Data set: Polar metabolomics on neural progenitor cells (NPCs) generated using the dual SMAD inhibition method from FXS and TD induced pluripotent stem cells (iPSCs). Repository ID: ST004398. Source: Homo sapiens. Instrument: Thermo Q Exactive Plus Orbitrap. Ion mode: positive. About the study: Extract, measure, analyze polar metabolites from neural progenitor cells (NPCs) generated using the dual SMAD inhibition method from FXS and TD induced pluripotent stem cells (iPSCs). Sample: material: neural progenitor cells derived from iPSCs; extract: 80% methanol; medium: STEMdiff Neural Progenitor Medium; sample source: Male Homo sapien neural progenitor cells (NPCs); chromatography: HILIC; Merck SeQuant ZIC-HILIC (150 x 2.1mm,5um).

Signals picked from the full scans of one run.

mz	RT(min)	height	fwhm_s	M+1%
81.170	1.96	1.9e5	11	-
444.332	1.96	1.9e5	9	-
796.583	1.96	1.8e5	17	-
309.206	1.96	1.7e5	7	-
352.157	1.96	1.5e5	6	-
86.952	1.96	1.1e5	10	-
84.061	1.96	1.1e5	7	-
714.506	1.96	9.6e4	7	-
81.506	1.99	6.4e5	16	-
277.179	1.99	6.0e5	10	-
341.316	1.99	5.4e5	18	-
776.580	1.99	4.6e5	13	44
81.393	1.99	4.4e5	13	-
780.551	1.99	4.2e5	13	56
84.396	1.99	3.9e5	14	-
87.511	1.99	3.8e5	16	-
87.398	1.99	2.6e5	16	-
421.317	1.99	2.5e5	7	-
84.284	1.99	2.4e5	13	-
330.227	1.99	2.2e5	6	-
768.589	1.99	1.9e5	11	-
449.348	1.99	1.8e5	10	-
87.287	1.99	1.5e5	11	-
98.984	1.99	1.4e5	11	-
78.280	1.99	1.4e5	7	-
249.185	1.99	1.4e5	9	-
226.180	1.99	1.3e5	11	-
771.609	1.99	1.1e5	7	-
84.508	2.01	6.4e5	18	-
281.138	2.01	6.0e5	10	-
718.537	2.01	5.8e5	35	52
78.504	2.01	4.8e5	16	-
458.311	2.01	4.7e5	10	-
746.566	2.01	4.2e5	34	63
838.630	2.01	4.2e5	28	-
283.190	2.01	3.9e5	13	-
246.152	2.01	3.8e5	10	-
91.055	2.01	3.8e5	13	-
430.279	2.01	3.0e5	7	-
209.117	2.01	2.8e5	9	-
320.131	2.01	2.5e5	9	-
84.732	2.01	2.5e5	17	-
458.234	2.01	2.3e5	9	-
720.551	2.01	2.3e5	11	-
275.164	2.01	2.0e5	6	-
356.279	2.01	2.0e5	9	-
107.086	2.01	1.9e5	9	-
692.558	2.01	1.9e5	10	-
78.615	2.01	1.8e5	10	-
441.208	2.01	1.8e5	9	-
81.730	2.01	1.6e5	10	-
796.620	2.01	1.5e5	7	-
716.557	2.01	1.3e5	10	-
358.258	2.01	1.2e5	7	-
123.117	2.01	1.0e5	9	-
744.589	2.03	5.5e5	24	55
105.070	2.03	5.0e5	10	-
267.122	2.03	4.0e5	9	-
411.237	2.03	3.3e5	10	-
309.169	2.03	3.2e5	9	-
237.112	2.03	2.6e5	7	-
118.065	2.03	2.4e5	11	-
395.242	2.03	2.3e5	9	-
281.174	2.03	2.2e5	7	-
121.065	2.03	2.2e5	10	-
299.185	2.03	1.6e5	6	-
135.080	2.06	4.2e5	11	-
265.180	2.06	3.6e5	7	-
446.275	2.06	3.3e5	11	-
344.206	2.06	2.7e5	10	-
474.306	2.06	2.6e5	9	-
195.138	2.06	2.1e5	7	-
297.169	2.06	2.0e5	6	-
109.101	2.06	1.7e5	14	-
718.573	2.08	6.5e5	20	50
269.138	2.08	4.6e5	6	-
163.075	2.08	4.3e5	8	-
272.185	2.08	4.0e5	23	-
81.618	2.08	3.8e5	20	-
650.438	2.08	2.6e5	7	-
239.128	2.08	2.3e5	6	-
383.243	2.08	1.9e5	9	-
597.364	2.11	6.7e5	8	-
177.112	2.11	6.7e5	10	-
228.196	2.11	6.0e5	11	-
702.543	2.11	4.7e5	35	-
255.159	2.11	4.4e5	7	-
732.608	2.11	3.2e5	31	-
328.233	2.11	3.1e5	8	-
770.604	2.11	2.7e5	17	-
82.049	2.13	5.8e5	11	-
77.212	2.13	5.1e5	13	-
79.658	2.13	4.6e5	13	-
720.589	2.13	4.3e5	31	-
533.341	2.13	3.6e5	8	-
619.375	2.13	3.3e5	11	-
165.112	2.13	2.7e5	6	-
84.495	2.15	6.5e5	7	-
511.328	2.15	6.2e5	11	62
412.746	2.15	6.0e5	11	-
555.353	2.15	3.7e5	8	-
480.309	2.15	3.5e5	6	-
241.178	2.15	3.4e5	6	-
916.566	2.15	2.8e5	8	-
772.620	2.15	2.6e5	23	-
330.336	2.15	2.5e5	6	-
522.355	2.18	6.6e5	10	-
379.249	2.18	6.5e5	11	-
631.391	2.18	6.0e5	13	-
660.408	2.18	5.4e5	8	-
161.096	2.18	4.9e5	10	-
872.540	2.18	4.7e5	13	-
580.685	2.18	4.7e5	7	-
434.759	2.18	4.4e5	13	-
646.067	2.18	4.1e5	7	-
454.952	2.18	3.8e5	14	-
89.442	2.18	3.6e5	7	-
84.607	2.18	3.5e5	10	-
229.191	2.18	2.3e5	6	-
731.606	2.20	6.4e5	28	-
86.997	2.20	5.8e5	13	-
482.307	2.20	5.2e5	11	-
82.161	2.20	4.7e5	8	-
89.387	2.20	4.6e5	8	-
554.343	2.20	4.3e5	11	-
91.833	2.20	3.2e5	7	-
273.169	2.20	2.8e5	7	-
87.052	2.20	2.3e5	6	-
703.546	2.20	2.2e5	28	-
79.715	2.22	4.6e5	14	-
598.858	2.22	4.3e5	11	-
463.283	2.22	4.1e5	13	-
466.792	2.22	4.1e5	7	-
504.319	2.22	3.5e5	13	91
751.945	2.22	3.3e5	16	-
652.903	2.22	2.8e5	6	-
510.820	2.22	2.6e5	11	-
91.888	2.22	2.0e5	11	-
72.265	2.25	6.1e5	17	-
179.107	2.25	5.3e5	8	-
77.269	2.25	5.2e5	14	-
728.557	2.25	4.7e5	31	-
566.012	2.25	4.6e5	17	108
754.573	2.25	4.5e5	37	-
675.084	2.25	3.9e5	14	-
560.328	2.25	3.3e5	13	-
215.128	2.27	6.0e5	6	-
74.823	2.27	5.6e5	14	-
753.795	2.27	5.2e5	16	142
72.377	2.27	5.1e5	13	-
180.102	2.27	4.1e5	8	-
87.400	2.27	3.9e5	16	-
313.321	2.27	3.4e5	13	-
730.573	2.27	3.3e5	11	-
674.916	2.27	3.2e5	10	-
798.491	2.27	2.6e5	8	-
689.425	2.27	2.4e5	14	-
768.804	2.29	5.8e5	7	-
438.280	2.29	4.2e5	14	-
146.980	2.29	3.7e5	14	-
237.196	2.29	2.6e5	45	-
739.119	2.32	6.4e5	10	44
739.788	2.32	3.9e5	8	71
812.831	2.32	3.6e5	10	-
752.786	2.32	2.5e5	10	-
372.319	2.32	2.4e5	191	-
430.265	2.34	6.3e5	11	-
686.410	2.34	5.1e5	17	-
783.813	2.34	4.0e5	13	-
723.435	2.34	3.4e5	11	-
783.145	2.34	2.8e5	10	-
798.155	2.34	2.7e5	10	-
724.444	2.36	6.0e5	13	-
709.769	2.36	5.6e5	11	-
133.086	2.36	3.1e5	8	-
695.093	2.36	2.9e5	14	-
725.113	2.36	2.8e5	8	-
756.588	2.36	2.5e5	14	-
710.439	2.36	1.9e5	8	-
370.225	2.39	4.1e5	6	-
219.113	2.39	4.0e5	8	-
327.201	2.39	2.8e5	7	-
202.086	2.39	2.6e5	6	-
89.060	2.39	2.2e5	10	-
814.687	2.41	1.1e5	18	-
283.175	2.44	6.3e5	6	-
176.107	2.44	5.6e5	7	-
196.097	2.44	4.8e5	7	-
342.171	2.44	4.7e5	6	-
85.029	2.44	4.5e5	7	-
302.196	2.44	4.1e5	6	-
534.312	2.44	4.0e5	6	-
132.081	2.44	3.9e5	6	-
403.122	2.44	3.7e5	4	-
257.149	2.44	2.6e5	6	-
188.092	2.44	2.4e5	7	-
330.191	2.44	2.3e5	7	-
448.180	2.44	2.3e5	9	-
118.065	2.44	2.0e5	17	-
474.415	2.44	1.8e5	6	-
